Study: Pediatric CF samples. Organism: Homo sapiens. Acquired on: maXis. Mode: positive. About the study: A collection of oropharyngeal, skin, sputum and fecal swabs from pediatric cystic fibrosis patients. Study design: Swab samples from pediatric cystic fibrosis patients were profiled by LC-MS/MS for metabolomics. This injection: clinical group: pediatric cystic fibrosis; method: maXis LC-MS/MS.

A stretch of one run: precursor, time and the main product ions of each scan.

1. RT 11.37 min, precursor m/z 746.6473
184.070:60 213.161:30 309.275:999 310.281:239 676.574:36 743.590:68 744.497:31 744.543:42 744.606:40 744.835:52

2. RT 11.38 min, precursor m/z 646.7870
99.078:227 115.069:313 117.087:747 157.119:282 175.130:592 185.112:216 186.122:406 233.173:745 273.186:212 291.214:279 313.195:228 331.219:193 337.104:999 371.234:214 389.251:448 409.262:308 409.767:231 438.793:221 447.292:992 467.307:205 496.327:250 505.330:680 506.339:219 563.374:546 564.383:324 621.422:801 622.423:250 643.633:252

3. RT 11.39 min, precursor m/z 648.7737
115.070:35 117.087:79 157.119:60 175.131:84 186.123:81 215.140:56 233.175:46 273.181:30 291.213:31 331.208:46 337.102:999 338.108:98 351.223:31 380.241:60 389.250:107 409.264:47 438.284:37 447.293:106 448.292:50 467.304:33 505.331:76 506.331:33 525.346:35 563.370:63 621.416:117 648.774:236

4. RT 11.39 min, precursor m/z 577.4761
93.068:36 95.083:49 141.161:33 145.100:48 153.129:60 177.109:33 181.081:36 184.887:33 195.099:43 215.165:31 227.197:669 228.201:265 258.115:32 261.104:50 263.167:49 267.156:58 269.139:31 298.034:30 319.225:160 320.223:36 321.239:110 337.102:217 338.103:69 365.135:129 381.286:30 563.514:35 575.462:417 577.478:999

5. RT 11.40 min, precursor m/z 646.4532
115.071:564 117.087:759 157.118:367 175.130:786 186.120:606 215.143:304 233.172:865 234.177:183 244.161:204 291.213:367 331.206:180 337.103:381 371.240:343 389.249:689 390.252:186 409.270:303 429.280:201 438.289:304 447.290:863 448.293:354 467.307:277 496.326:247 505.336:828 563.379:999 621.417:813 622.420:280 643.479:193 643.636:372

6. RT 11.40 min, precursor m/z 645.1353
115.071:349 117.087:766 157.120:431 175.130:917 186.120:387 215.142:389 233.171:908 244.163:272 291.217:333 302.207:181 313.195:179 380.241:241 389.250:626 409.267:192 438.288:189 445.278:208 447.290:999 448.291:178 467.311:266 503.317:198 505.331:846 506.332:245 563.373:704 564.381:187 621.424:718 622.421:326 642.628:856 643.629:453

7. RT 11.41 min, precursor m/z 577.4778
97.096:60 130.067:65 137.094:60 165.162:51 167.073:54 167.107:51 183.105:72 195.100:135 223.101:58 227.198:719 228.204:200 229.205:54 253.242:55 261.112:69 262.112:108 281.248:69 284.265:50 291.190:52 319.222:342 321.236:227 324.257:71 337.101:331 339.265:56 365.133:85 574.464:62 574.510:55 575.461:586 577.479:999

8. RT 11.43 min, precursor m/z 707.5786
227.197:158 269.247:28 309.273:54 310.282:45 311.291:157 312.291:24 365.132:778 366.138:145 367.137:35 395.369:25 704.523:29 705.518:28 705.602:46 707.576:999

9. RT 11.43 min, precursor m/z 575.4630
137.091:52 141.132:41 181.044:48 227.199:999 227.238:47 228.203:238 246.235:48 251.101:38 259.170:40 261.108:121 262.110:44 289.184:92 291.192:49 299.247:34 301.202:34 317.212:35 319.106:49 319.222:455 320.234:82 321.239:49 323.187:34 337.100:109 338.109:103 365.143:163 366.135:37 464.300:59 573.402:64 575.466:813

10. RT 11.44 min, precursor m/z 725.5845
129.090:127 145.046:59 147.112:59 163.115:71 192.105:59 266.165:59 276.166:77 277.161:65 283.259:172 330.290:67 366.151:62 377.229:119 385.231:78 397.270:76 411.357:97 415.201:93 417.237:66 438.297:87 441.311:70 446.270:61 447.328:85 599.457:80 659.463:78 673.586:59 722.559:62 722.622:74 723.567:333 725.589:999

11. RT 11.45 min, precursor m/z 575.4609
81.063:66 121.097:67 137.095:66 138.059:73 155.099:57 158.954:62 215.197:52 227.197:999 228.201:167 233.122:56 261.105:154 289.174:125 291.193:86 311.284:69 319.223:339 319.286:65 320.227:128 321.238:119 322.249:56 337.105:310 338.112:67 365.134:180 366.132:108 529.378:52 558.520:54 572.411:54 573.432:125 575.454:701

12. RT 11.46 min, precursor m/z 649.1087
117.087:70 175.129:46 186.123:50 233.170:69 273.183:54 331.211:59 337.103:999 338.107:121 371.234:46 380.240:45 380.745:47 389.251:147 409.266:80 409.764:39 438.285:50 438.787:35 447.292:152 448.293:51 467.308:52 496.332:45 503.318:50 505.330:106 525.349:50 563.376:87 621.414:110 622.423:39 647.484:45 649.109:128

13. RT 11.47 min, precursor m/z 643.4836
115.071:239 117.086:735 157.117:321 175.130:999 186.120:389 215.142:179 233.173:863 234.174:150 273.187:168 291.214:316 313.194:178 331.208:182 371.239:165 380.241:204 389.248:590 407.301:155 409.264:189 438.288:150 445.272:160 447.291:737 448.293:212 467.303:194 505.333:740 563.371:636 564.375:251 621.418:633 622.421:206 641.541:164

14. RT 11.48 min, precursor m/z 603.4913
137.060:70 228.147:58 253.218:60 254.232:52 261.106:192 275.146:60 277.137:67 287.153:66 298.254:53 317.170:182 319.184:999 319.225:89 319.357:77 320.189:162 321.183:66 321.235:594 322.246:61 323.253:259 326.300:55 337.095:71 343.230:72 365.130:512 497.828:56 504.420:56 542.426:65 601.444:263 601.484:330 603.489:708

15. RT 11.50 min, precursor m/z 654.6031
280.261:62 306.278:31 308.294:32 309.278:363 337.103:999 338.108:338 339.106:77 539.434:32 540.442:38 636.592:59

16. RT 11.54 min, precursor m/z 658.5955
309.275:999 310.279:210 311.291:167 312.300:37

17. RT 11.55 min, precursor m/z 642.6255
87.041:91 108.080:83 117.086:343 157.118:114 175.129:281 233.170:198 313.194:84 331.212:97 335.338:196 371.236:78 387.238:74 389.247:448 390.249:100 409.267:75 429.280:100 447.287:559 448.295:169 467.303:141 505.333:595 506.343:112 563.374:434 564.377:145 603.402:78 621.417:464 622.420:146 639.541:230 640.536:97 642.626:999

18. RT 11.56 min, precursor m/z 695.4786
167.100:39 195.090:31 195.131:35 207.132:39 217.150:42 240.155:36 283.255:41 297.282:32 299.251:34 327.224:35 345.236:614 346.241:82 377.231:52 413.297:86 414.307:31 467.311:35 625.471:43 627.491:999 628.496:408 629.446:33 629.487:100 648.099:31 691.579:34 692.472:34 692.580:66 693.585:106

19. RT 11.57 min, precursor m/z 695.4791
101.059:46 149.128:44 153.087:38 159.117:57 177.105:40 209.110:49 221.135:53 283.263:73 305.265:47 327.220:81 343.221:41 345.231:585 346.235:126 359.267:52 361.230:61 369.237:76 413.293:60 434.307:47 625.475:68 627.389:40 627.489:999 628.492:384 629.489:140 629.536:44 631.518:43 692.574:78 693.557:68 693.617:43

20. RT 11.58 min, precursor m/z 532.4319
149.090:51 151.073:134 152.069:53 165.085:61 183.078:67 207.103:65 217.110:46 221.109:57 222.120:51 227.197:999 227.236:45 228.205:235 260.164:57 263.124:109 327.227:71 337.110:81 373.210:46 413.381:197 431.383:174 432.395:75 433.393:70 473.392:175 474.412:61 486.340:49 529.390:52

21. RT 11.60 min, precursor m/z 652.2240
337.102:999 338.104:254 648.439:49 648.768:142 649.101:42

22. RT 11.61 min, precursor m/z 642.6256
97.060:82 115.067:108 117.086:266 157.115:112 175.132:186 233.172:278 308.291:83 313.195:95 329.242:86 331.211:102 335.342:298 371.239:75 389.249:338 408.250:68 409.265:142 438.282:113 445.283:79 447.290:429 448.293:130 487.319:109 505.332:335 506.337:121 563.371:251 621.412:232 622.417:92 639.538:220 640.555:71 642.628:999

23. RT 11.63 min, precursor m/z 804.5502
157.118:152 175.129:140 184.070:299 211.137:130 309.274:342 310.292:164 389.247:204 409.258:154 438.279:198 438.785:174 447.290:151 467.809:144 496.332:281 496.818:150 583.383:174 600.527:175 621.486:351 622.487:379 679.464:155 737.514:170 745.467:350 746.480:265 795.534:181 801.573:168 801.628:222 802.617:142 802.886:999 804.547:643

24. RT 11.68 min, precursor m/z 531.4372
81.064:52 91.047:70 133.094:52 135.110:36 149.122:55 151.077:98 158.955:44 166.085:46 186.222:49 205.127:48 216.918:56 227.200:999 228.200:184 249.176:42 255.232:45 273.172:39 291.157:41 300.198:37 328.237:46 359.207:61 373.188:45 513.375:81 529.373:63 529.428:54 531.435:370

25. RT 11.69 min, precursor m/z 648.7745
175.129:42 337.102:999 338.105:148 389.251:51 438.287:54 447.291:46 505.330:39 621.422:46 648.776:65

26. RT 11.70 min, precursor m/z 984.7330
115.070:269 117.085:603 157.116:636 158.122:223 175.129:834 186.122:214 233.173:999 244.162:264 264.172:254 273.193:214 291.220:331 331.225:284 331.722:186 349.254:222 360.252:298 365.133:159 407.290:166 503.372:160 505.330:175 563.385:215 599.431:163 639.474:154 679.450:205 790.588:187 793.513:150 982.734:174 982.810:169 984.736:325

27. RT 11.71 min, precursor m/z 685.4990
152.108:74 157.150:100 161.129:61 195.136:66 207.132:69 250.088:65 280.262:81 309.697:89 313.201:61 343.224:70 345.243:86 366.141:92 368.141:66 371.274:78 387.276:61 401.226:999 402.228:352 403.248:222 505.326:62 553.410:85 627.467:64 664.616:83 681.547:153 682.503:62 682.569:362 683.488:120 683.557:399 685.501:835

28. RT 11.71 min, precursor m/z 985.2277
87.040:329 117.086:755 133.080:303 157.118:762 159.131:416 175.134:999 176.135:285 186.118:594 215.141:914 226.955:274 233.177:611 244.160:529 291.217:427 293.202:268 309.229:281 349.255:505 360.252:461 386.790:270 407.299:359 425.309:265 447.811:377 558.426:283 621.431:348 735.530:326 737.494:279 795.542:420 981.694:374 983.717:529

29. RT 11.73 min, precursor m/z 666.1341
115.072:36 117.086:87 175.129:80 186.122:50 233.173:68 244.162:39 291.218:35 313.197:36 325.195:30 365.131:69 387.235:30 389.244:53 445.276:31 447.291:87 505.332:84 563.378:102 621.425:50 663.551:999 664.559:555

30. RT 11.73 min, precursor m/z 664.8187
115.070:240 117.088:954 137.103:281 157.121:755 175.129:949 183.097:301 197.109:238 215.142:366 215.161:369 233.172:999 251.182:289 273.183:238 291.213:358 302.205:378 311.293:541 312.294:268 349.277:224 365.138:463 366.142:228 387.234:247 389.249:477 438.783:362 445.270:232 447.294:909 466.307:255 505.337:780 563.373:558 621.426:431
